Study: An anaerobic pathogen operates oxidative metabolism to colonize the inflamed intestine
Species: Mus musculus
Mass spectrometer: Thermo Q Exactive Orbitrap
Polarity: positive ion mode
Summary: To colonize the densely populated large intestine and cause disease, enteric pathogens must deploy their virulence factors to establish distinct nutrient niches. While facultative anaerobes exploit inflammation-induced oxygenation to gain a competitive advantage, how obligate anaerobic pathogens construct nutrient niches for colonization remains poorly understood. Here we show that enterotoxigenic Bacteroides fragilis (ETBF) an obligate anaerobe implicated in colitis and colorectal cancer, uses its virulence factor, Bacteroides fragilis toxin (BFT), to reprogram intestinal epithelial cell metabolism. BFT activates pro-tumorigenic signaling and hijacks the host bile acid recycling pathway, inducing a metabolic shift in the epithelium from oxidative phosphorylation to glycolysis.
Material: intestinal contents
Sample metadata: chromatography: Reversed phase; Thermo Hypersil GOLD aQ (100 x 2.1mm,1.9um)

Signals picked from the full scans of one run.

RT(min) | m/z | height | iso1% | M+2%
7.75 | 442.2702 | 2.2e6 | 27 | 4
7.75 | 83.0609 | 8.0e5 | - | -
7.76 | 476.3068 | 7.5e5 | - | -
7.77 | 335.1602 | 1.5e6 | 17 | -
7.77 | 537.1242 | 7.6e5 | 30 | 6
7.77 | 177.0548 | 7.6e5 | 14 | -
7.78 | 118.0862 | 1.9e6 | - | -
7.78 | 83.0609 | 8.7e5 | - | -
7.81 | 118.0862 | 2.0e6 | - | -
7.82 | 565.1555 | 1.5e6 | 26 | 6
7.83 | 489.2557 | 7.9e5 | 23 | 4
7.84 | 118.0862 | 1.9e6 | - | -
7.84 | 394.1974 | 9.4e5 | 22 | -
7.84 | 356.2054 | 7.9e5 | 42 | -
7.86 | 252.0868 | 1.4e6 | 13 | -
7.86 | 118.0862 | 2.0e6 | - | -
7.86 | 234.1490 | 1.5e6 | 15 | -
7.86 | 85.0847 | 7.7e5 | - | -
7.87 | 555.2520 | 2.6e6 | 26 | 7
7.87 | 74.0964 | 1.0e6 | - | -
7.88 | 577.2339 | 1.7e6 | 21 | 7
7.92 | 413.1742 | 2.0e6 | 20 | 5
7.94 | 83.0609 | 8.7e5 | - | -
7.94 | 292.5203 | 8.4e5 | 41 | -
7.95 | 438.2769 | 1.1e6 | 46 | -
7.95 | 559.3089 | 1.1e6 | 26 | 4
7.98 | 438.7507 | 1.2e6 | 45 | -
7.99 | 440.2546 | 3.3e6 | 28 | 3
8.02 | 118.0862 | 2.0e6 | - | -
8.02 | 316.2232 | 9.1e5 | 17 | -
8.02 | 422.2021 | 8.8e5 | 18 | -
8.02 | 405.1691 | 1.9e6 | 17 | 6
8.03 | 297.1446 | 5.0e6 | 14 | 1
8.03 | 319.1265 | 2.1e6 | 15 | -
8.03 | 342.2024 | 1.2e6 | 17 | -
8.04 | 548.3243 | 2.8e6 | 61 | -
8.05 | 83.0609 | 8.8e5 | - | -
8.07 | 83.0609 | 8.3e5 | - | -
8.09 | 118.0862 | 2.0e6 | - | -
8.11 | 302.2075 | 1.1e6 | 14 | -
8.11 | 279.1704 | 9.6e5 | 18 | -
8.11 | 83.0609 | 8.0e5 | 3 | -
8.13 | 581.3130 | 1.9e6 | 58 | -
8.15 | 83.0609 | 8.5e5 | - | -
8.18 | 423.1983 | 1.7e6 | 20 | 9
8.21 | 83.0609 | 8.8e5 | - | -
8.22 | 365.1709 | 3.3e6 | 20 | 1
8.23 | 338.7234 | 9.3e5 | 39 | -
8.25 | 83.0609 | 8.1e5 | - | -
8.26 | 226.1439 | 3.7e6 | 15 | 1
8.26 | 438.2389 | 1.8e6 | 25 | 3
8.26 | 416.2504 | 9.6e5 | 41 | -
8.26 | 289.2122 | 9.1e5 | - | -
8.26 | 83.0609 | 7.9e5 | - | -
8.27 | 440.2545 | 1.4e6 | 27 | 5
8.29 | 222.0762 | 1.7e6 | 13 | -
8.32 | 395.1814 | 1.5e6 | 19 | -
8.34 | 83.0609 | 9.6e5 | - | -
8.35 | 208.0970 | 7.7e5 | 11 | -
8.35 | 147.0441 | 8.4e5 | - | -
8.36 | 118.0862 | 2.0e6 | - | -
8.36 | 74.0964 | 8.7e5 | - | -
8.38 | 147.0441 | 1.7e6 | - | -
8.38 | 292.2018 | 1.6e6 | 18 | -
8.38 | 332.2178 | 1.3e6 | 13 | -
8.38 | 83.0609 | 1.1e6 | - | -
8.40 | 234.1336 | 2.1e6 | 13 | -
8.40 | 217.1071 | 4.3e6 | 12 | -
8.40 | 262.1649 | 8.5e5 | 14 | -
8.41 | 83.0609 | 8.8e5 | - | -
8.41 | 74.0964 | 8.3e5 | - | -
8.41 | 118.0862 | 2.1e6 | - | -
8.41 | 328.1866 | 1.5e6 | 17 | -
8.41 | 491.7367 | 1.6e6 | 50 | -
8.43 | 271.0601 | 4.2e6 | 16 | -
8.43 | 455.9752 | 2.4e6 | 4 | -
8.43 | 118.0862 | 2.1e6 | - | -
8.44 | 455.7245 | 2.6e6 | 51 | -
8.44 | 607.2970 | 2.0e6 | 98 | -
8.45 | 83.0609 | 8.8e5 | - | -
8.45 | 585.3300 | 1.8e6 | 63 | -
8.48 | 439.1865 | 7.5e5 | 27 | -
8.50 | 302.2074 | 7.8e5 | 17 | -
8.51 | 441.1821 | 8.6e5 | 21 | 33
8.53 | 83.0609 | 9.2e5 | - | -
8.59 | 291.0976 | 3.3e6 | 16 | -
8.61 | 118.0862 | 2.0e6 | - | -
8.61 | 74.0964 | 7.7e5 | - | -
8.62 | 83.0609 | 8.9e5 | - | -
8.62 | 403.2552 | 1.8e6 | 21 | 2
8.64 | 468.2495 | 4.1e6 | 29 | 5
8.64 | 234.1489 | 8.8e5 | 16 | -
8.65 | 524.9389 | 9.8e5 | 90 | -
8.65 | 397.1793 | 2.2e6 | 20 | 5
8.68 | 206.0813 | 1.1e6 | 11 | -
8.72 | 74.0964 | 8.5e5 | - | -
8.72 | 555.2774 | 7.4e5 | 52 | -
8.73 | 361.2157 | 2.2e6 | 37 | -
8.73 | 453.2344 | 1.3e6 | 21 | 3
8.74 | 83.0609 | 1.1e6 | - | -
8.74 | 85.0846 | 8.0e5 | - | -
8.75 | 599.8565 | 3.4e6 | 62 | -
8.75 | 400.2401 | 6.2e6 | 66 | -
8.75 | 74.0964 | 8.9e5 | - | -
8.76 | 118.0862 | 2.1e6 | - | -
8.77 | 433.1131 | 1.3e6 | 23 | 3
8.79 | 118.0862 | 1.9e6 | - | -
8.80 | 447.0922 | 1.1e6 | 26 | 6
8.80 | 335.1635 | 1.2e6 | 15 | 5
8.81 | 764.4280 | 1.9e6 | 73 | -
8.81 | 509.9548 | 1.8e6 | 86 | -
8.81 | 232.0969 | 9.9e5 | - | -
8.82 | 83.0609 | 9.4e5 | - | -
8.83 | 515.2577 | 1.3e6 | 54 | -
8.88 | 771.2131 | 1.0e6 | 42 | 10
8.89 | 83.0609 | 9.7e5 | 2 | -
8.89 | 118.0862 | 1.9e6 | - | -
8.89 | 614.1717 | 1.4e6 | 26 | 8
8.89 | 207.0653 | 8.4e5 | 13 | -
8.91 | 182.1905 | 8.3e5 | - | -
8.92 | 83.0609 | 9.6e5 | - | -
8.94 | 74.0964 | 9.9e5 | - | -
8.94 | 599.3401 | 9.3e5 | 30 | 5
8.94 | 118.0862 | 1.9e6 | - | -
8.95 | 182.1905 | 3.6e6 | 13 | -
8.96 | 83.0609 | 9.5e5 | - | -
8.96 | 251.1854 | 8.8e5 | 15 | -
8.98 | 503.1186 | 1.5e6 | 24 | 5
8.98 | 118.0862 | 2.1e6 | - | -
9.01 | 639.1558 | 9.4e5 | 28 | 9
9.01 | 207.0653 | 8.3e5 | 13 | -
9.01 | 427.5727 | 8.9e5 | 73 | -
9.02 | 640.8553 | 8.0e5 | 66 | -
9.04 | 675.6970 | 2.3e6 | 115 | -
9.04 | 83.0609 | 9.3e5 | - | -
9.06 | 510.6159 | 2.4e6 | 77 | -
9.06 | 118.0862 | 2.1e6 | - | -
9.07 | 639.3236 | 1.3e6 | 34 | -
9.07 | 83.0609 | 9.2e5 | - | -
9.07 | 439.2916 | 1.2e6 | 25 | 4
9.09 | 584.1612 | 1.0e6 | 26 | 6
9.09 | 118.0862 | 2.0e6 | - | -
9.10 | 83.0609 | 9.7e5 | - | -
9.10 | 239.1390 | 1.4e6 | - | -
9.10 | 472.7694 | 1.0e6 | 57 | -
9.11 | 335.0219 | 1.6e6 | 18 | 6
9.12 | 83.0609 | 1.0e6 | - | -
9.14 | 239.1391 | 4.0e6 | 13 | -
9.14 | 232.0970 | 1.4e6 | 15 | -
9.14 | 328.1867 | 1.2e6 | 16 | -
9.15 | 118.0862 | 2.1e6 | - | -
9.15 | 83.0609 | 9.4e5 | - | -
9.16 | 83.0609 | 8.2e5 | - | -
9.16 | 643.3087 | 7.6e5 | 29 | 7
9.19 | 656.1820 | 1.0e6 | 30 | 7
9.19 | 639.1555 | 8.7e5 | 33 | 7
9.20 | 207.0653 | 8.2e5 | 12 | -
9.20 | 118.0862 | 2.1e6 | - | -
9.20 | 83.0609 | 9.8e5 | - | -
9.20 | 85.0846 | 7.5e5 | - | -
9.22 | 609.1450 | 8.1e5 | 33 | -
9.25 | 163.1329 | 1.8e6 | - | -
9.25 | 491.7549 | 8.3e5 | 49 | -
9.26 | 177.0547 | 7.6e5 | - | -
9.26 | 83.0609 | 9.9e5 | - | -
9.26 | 554.1505 | 7.8e5 | 25 | 7
9.27 | 177.0547 | 8.3e5 | - | -
9.27 | 118.0862 | 2.0e6 | - | -
9.28 | 163.1329 | 1.8e6 | - | -
9.29 | 74.0964 | 8.4e5 | - | -
9.30 | 626.1716 | 1.0e6 | 32 | 7
9.30 | 360.2260 | 8.0e5 | 36 | -
9.31 | 118.0862 | 2.1e6 | - | -
9.34 | 118.0862 | 2.1e6 | - | -
9.35 | 74.0964 | 9.4e5 | - | -
9.37 | 83.0609 | 9.6e5 | - | -
9.41 | 118.0862 | 2.2e6 | - | -
9.41 | 537.2925 | 1.0e6 | 49 | -
9.41 | 83.0609 | 9.9e5 | 3 | -
9.41 | 85.0846 | 7.7e5 | - | -
9.41 | 74.0964 | 8.6e5 | - | -
9.44 | 602.3299 | 8.0e5 | 32 | 6
9.45 | 74.0964 | 8.5e5 | - | -
9.46 | 163.1330 | 2.8e6 | - | -
9.48 | 163.1329 | 3.2e6 | - | -
9.48 | 242.1387 | 1.9e6 | 13 | -
9.48 | 74.0964 | 8.9e5 | - | -
9.50 | 594.6564 | 1.0e6 | 99 | -
9.51 | 74.0964 | 9.4e5 | - | -
9.53 | 477.2709 | 2.2e6 | - | -
9.53 | 118.0862 | 2.1e6 | - | -
9.53 | 74.0964 | 9.3e5 | - | -
9.57 | 118.0862 | 2.0e6 | - | -
9.58 | 83.0609 | 1.0e6 | - | -
9.59 | 686.3775 | 2.5e6 | 73 | -
9.59 | 151.0755 | 9.5e5 | 11 | -
9.60 | 74.0964 | 9.8e5 | - | -
9.62 | 118.0862 | 2.2e6 | - | -
9.63 | 181.0860 | 1.5e6 | - | -
9.64 | 83.0609 | 8.8e5 | - | -
9.65 | 389.1740 | 2.2e6 | 21 | 5
9.65 | 181.0860 | 2.4e6 | 11 | -
9.65 | 361.1427 | 9.5e5 | 16 | 4
9.66 | 74.0964 | 9.0e5 | - | -
9.67 | 271.0600 | 8.7e6 | 16 | 1
9.67 | 83.0609 | 1.0e6 | 2 | -
9.68 | 74.0964 | 9.0e5 | - | -
9.69 | 243.0877 | 2.0e6 | 13 | -
9.70 | 465.2344 | 8.1e5 | 25 | 4
9.70 | 74.0964 | 1.3e6 | - | -
9.71 | 234.1489 | 1.1e6 | 15 | -
9.72 | 118.0862 | 2.1e6 | - | -
9.75 | 415.2227 | 9.4e5 | 25 | 4
9.79 | 502.2842 | 7.9e5 | 56 | -
9.82 | 347.1635 | 1.2e6 | 16 | 4
9.83 | 74.0964 | 9.7e5 | - | -
9.84 | 118.0862 | 2.1e6 | - | -
9.92 | 467.2501 | 1.7e6 | 23 | 4
9.92 | 489.2320 | 7.4e5 | 22 | -
9.94 | 118.0862 | 2.1e6 | - | -
9.95 | 74.0964 | 9.4e5 | - | -
9.96 | 477.3053 | 2.8e6 | 53 | -
9.96 | 239.1390 | 9.5e5 | 13 | -
9.96 | 118.0862 | 2.2e6 | - | -
9.97 | 83.0609 | 1.1e6 | 2 | -
9.97 | 74.0964 | 9.4e5 | - | -
9.99 | 74.0964 | 8.0e5 | - | -
10.00 | 206.0812 | 7.4e5 | 13 | -
10.01 | 587.8284 | 8.9e5 | 70 | -
10.02 | 445.2332 | 3.6e6 | 26 | 4
10.03 | 271.0600 | 5.5e6 | 16 | 1
10.03 | 490.2910 | 9.2e5 | 29 | 6
10.04 | 342.2023 | 7.7e5 | 17 | -
10.06 | 401.1820 | 1.2e6 | 22 | 3
10.07 | 171.1016 | 1.7e6 | 10 | -
10.08 | 171.1017 | 1.7e6 | 10 | -
10.08 | 74.0964 | 1.1e6 | - | -
10.08 | 493.2732 | 1.4e6 | 29 | 5
10.11 | 118.0862 | 2.1e6 | - | -
10.15 | 118.0862 | 2.1e6 | - | -
10.18 | 74.0964 | 9.8e5 | - | -
10.23 | 74.0964 | 9.4e5 | - | -
10.24 | 118.0862 | 2.2e6 | - | -
10.25 | 234.1489 | 5.2e6 | 15 | 1
10.25 | 396.1714 | 2.4e6 | - | -
10.25 | 83.0609 | 1.2e6 | - | -
10.27 | 519.1136 | 2.3e6 | 26 | 6
10.28 | 118.0862 | 2.3e6 | - | -
10.30 | 609.2512 | 2.5e6 | 28 | 8
10.31 | 646.3540 | 1.7e6 | 59 | -
10.31 | 85.0846 | 8.0e5 | - | -
10.32 | 83.0609 | 1.1e6 | - | -
10.32 | 395.9989 | 7.4e5 | 38 | -
10.34 | 616.8192 | 8.7e5 | 65 | -
10.37 | 524.3009 | 8.6e5 | 18 | -
10.37 | 74.0964 | 1.3e6 | - | -
10.38 | 118.0862 | 2.1e6 | - | -
10.38 | 785.9473 | 1.0e6 | 94 | -
10.38 | 717.3932 | 1.2e6 | 40 | 10
10.38 | 524.6352 | 8.2e5 | 6 | -
10.39 | 359.2001 | 8.2e5 | 37 | -
10.45 | 118.0862 | 2.0e6 | - | -
10.47 | 118.0862 | 2.1e6 | - | -
10.49 | 671.6995 | 1.5e6 | 108 | -
10.50 | 74.0964 | 1.0e6 | - | -
10.51 | 642.2772 | 1.8e6 | 35 | 8
10.51 | 118.0862 | 2.2e6 | - | -
10.52 | 83.0609 | 1.2e6 | - | -
10.53 | 642.8692 | 1.4e6 | 71 | -
10.53 | 626.1717 | 1.0e6 | 31 | 9
10.53 | 171.1493 | 8.4e5 | 12 | -
10.56 | 351.0169 | 2.1e6 | 16 | 5
10.58 | 376.1867 | 8.1e5 | 20 | -
10.59 | 118.0862 | 2.0e6 | - | -
10.61 | 611.2668 | 9.3e5 | 32 | -
10.61 | 83.0609 | 1.1e6 | - | -
10.63 | 74.0964 | 9.2e5 | - | -
10.67 | 118.0862 | 2.1e6 | - | -
10.69 | 74.0964 | 9.1e5 | - | -
10.70 | 118.0862 | 2.2e6 | - | -
10.72 | 255.0652 | 1.1e6 | 18 | -
10.77 | 724.3733 | 1.1e6 | 50 | -
10.77 | 118.0862 | 2.3e6 | - | -
10.78 | 740.6547 | 1.7e6 | 51 | -
10.78 | 740.4040 | 1.0e6 | 127 | -
10.79 | 74.0964 | 1.0e6 | - | -
10.80 | 443.2176 | 4.5e6 | 26 | 4
10.80 | 664.8275 | 1.2e6 | 75 | -
10.80 | 205.0708 | 8.3e5 | 9 | -
10.81 | 325.1506 | 1.6e6 | 14 | -
10.81 | 488.2755 | 9.2e5 | - | -
10.81 | 118.0862 | 2.3e6 | - | -
10.82 | 651.3599 | 1.2e6 | - | -
10.84 | 74.0964 | 9.4e5 | - | -
10.88 | 664.8277 | 7.6e5 | 74 | -
10.88 | 118.0862 | 2.2e6 | - | -
10.88 | 695.3784 | 1.2e6 | 36 | 7
10.88 | 74.0964 | 9.6e5 | - | -
10.89 | 83.0609 | 1.1e6 | - | -
10.91 | 381.1809 | 1.1e6 | - | -
10.91 | 118.0862 | 2.3e6 | - | -
10.91 | 675.3924 | 9.4e5 | 31 | 8
10.95 | 83.0609 | 1.2e6 | - | -
10.97 | 74.0964 | 1.1e6 | - | -
11.00 | 613.2823 | 9.1e5 | 29 | 7
11.03 | 83.0608 | 1.3e6 | - | -
11.04 | 277.0470 | 1.8e6 | - | -
11.05 | 118.0861 | 2.6e6 | - | -
11.05 | 255.0556 | 8.0e5 | - | -
11.06 | 118.0861 | 2.6e6 | - | -
11.07 | 277.0470 | 6.8e6 | 16 | 2
11.08 | 300.1229 | 2.1e6 | 18 | -
11.08 | 531.1050 | 8.5e6 | 35 | 7
11.08 | 83.0608 | 1.4e6 | - | -
11.08 | 218.2115 | 1.0e6 | 16 | -
11.09 | 74.0964 | 1.3e6 | - | -
11.11 | 463.1838 | 8.4e5 | 22 | -
11.12 | 83.0609 | 1.5e6 | - | -
11.13 | 486.2599 | 8.3e5 | 27 | -
11.13 | 441.2020 | 4.6e6 | 26 | 4
11.13 | 74.0964 | 1.2e6 | - | -
11.15 | 531.3100 | 3.0e6 | 30 | 4
11.15 | 118.0862 | 2.4e6 | - | -
11.15 | 616.2221 | 1.8e6 | 30 | 11
11.15 | 594.2402 | 1.7e6 | 34 | 6
11.15 | 628.2932 | 1.6e6 | 48 | -
11.15 | 83.0609 | 1.5e6 | - | -
11.16 | 74.0964 | 1.6e6 | 6 | -
11.17 | 317.1496 | 1.2e6 | 22 | -
11.19 | 711.7041 | 8.1e5 | 125 | -
11.20 | 83.0609 | 1.2e6 | - | -
11.20 | 489.3073 | 9.9e5 | - | -
11.21 | 83.0609 | 1.0e6 | - | -
11.22 | 198.1490 | 1.2e6 | 11 | -
11.23 | 216.1596 | 1.5e6 | 11 | -
11.23 | 261.2174 | 8.5e5 | 13 | -
11.27 | 118.0862 | 2.2e6 | - | -
11.28 | 613.2826 | 1.3e6 | 29 | 10
11.29 | 118.0862 | 2.3e6 | - | -
11.30 | 637.8665 | 3.1e6 | 68 | -
11.30 | 287.0550 | 1.7e6 | 15 | -
11.30 | 440.2491 | 1.0e6 | 21 | -
11.30 | 612.3717 | 3.7e6 | 70 | -
11.33 | 74.0964 | 1.1e6 | - | -
11.37 | 442.1643 | 4.4e6 | 20 | 5
11.37 | 118.0862 | 2.2e6 | - | -
11.37 | 487.2222 | 8.7e5 | 22 | 5
11.37 | 464.1463 | 1.8e6 | 20 | 4
11.38 | 664.8277 | 2.8e6 | 72 | -
11.38 | 643.2929 | 1.2e6 | 32 | 9
11.41 | 777.3739 | 7.9e5 | 125 | -
11.41 | 118.0862 | 2.3e6 | - | -
11.42 | 90.5262 | 7.9e5 | - | -
11.44 | 463.1837 | 3.2e6 | 26 | 3
11.44 | 903.3784 | 1.4e6 | 53 | 17
11.44 | 486.2598 | 1.8e6 | 28 | -
11.45 | 682.8688 | 8.0e5 | 74 | -
11.48 | 74.0964 | 1.2e6 | - | -
11.48 | 83.0609 | 1.4e6 | - | -
11.49 | 307.0576 | 1.2e6 | 16 | -
11.51 | 118.0861 | 2.5e6 | - | -
11.54 | 876.7621 | 8.0e5 | - | -
11.54 | 74.0964 | 1.2e6 | - | -
11.55 | 877.4307 | 8.6e5 | 9 | -
11.55 | 877.0965 | 1.2e6 | 15 | -
11.58 | 544.2999 | 1.1e6 | 6 | -
11.59 | 544.0492 | 9.7e5 | 74 | -
11.59 | 118.0861 | 2.3e6 | - | -
11.60 | 825.5077 | 9.5e5 | 45 | -
11.62 | 90.5262 | 7.8e5 | - | -
11.62 | 533.3256 | 2.7e6 | 30 | 6
11.62 | 480.2778 | 1.2e6 | 32 | 7
11.62 | 596.2559 | 2.3e6 | 30 | 8
11.62 | 616.2800 | 2.1e6 | 17 | -
11.62 | 118.0861 | 1.7e6 | - | -
11.62 | 945.4608 | 1.4e6 | 60 | -
11.62 | 919.9212 | 1.3e6 | 32 | 9
11.63 | 927.9329 | 1.3e6 | 88 | -
11.64 | 498.2884 | 4.8e6 | 28 | -
11.64 | 919.4197 | 1.2e6 | - | -
11.64 | 615.2782 | 6.4e6 | - | -
11.64 | 83.0609 | 1.6e6 | - | -
11.64 | 944.9595 | 1.3e6 | - | -
11.64 | 619.2409 | 7.5e5 | - | -
11.65 | 118.0861 | 1.7e6 | - | -
11.65 | 85.0846 | 9.0e5 | - | -
11.65 | 234.2064 | 7.9e5 | 16 | -
11.66 | 618.2376 | 2.4e6 | - | -
11.67 | 74.0964 | 2.0e6 | 5 | -
11.67 | 118.0862 | 2.0e6 | - | -
11.69 | 74.0964 | 1.3e6 | - | -
11.71 | 118.0861 | 2.3e6 | - | -
11.71 | 83.0609 | 1.4e6 | - | -
11.74 | 118.0861 | 2.2e6 | - | -
11.75 | 309.0869 | 1.2e6 | 19 | -
11.78 | 752.4405 | 7.7e5 | 73 | -
11.80 | 362.2172 | 1.3e6 | 21 | 2
11.83 | 285.0758 | 8.9e5 | 17 | -
11.85 | 118.0862 | 2.2e6 | - | -
11.85 | 614.2858 | 1.9e6 | 12 | 8
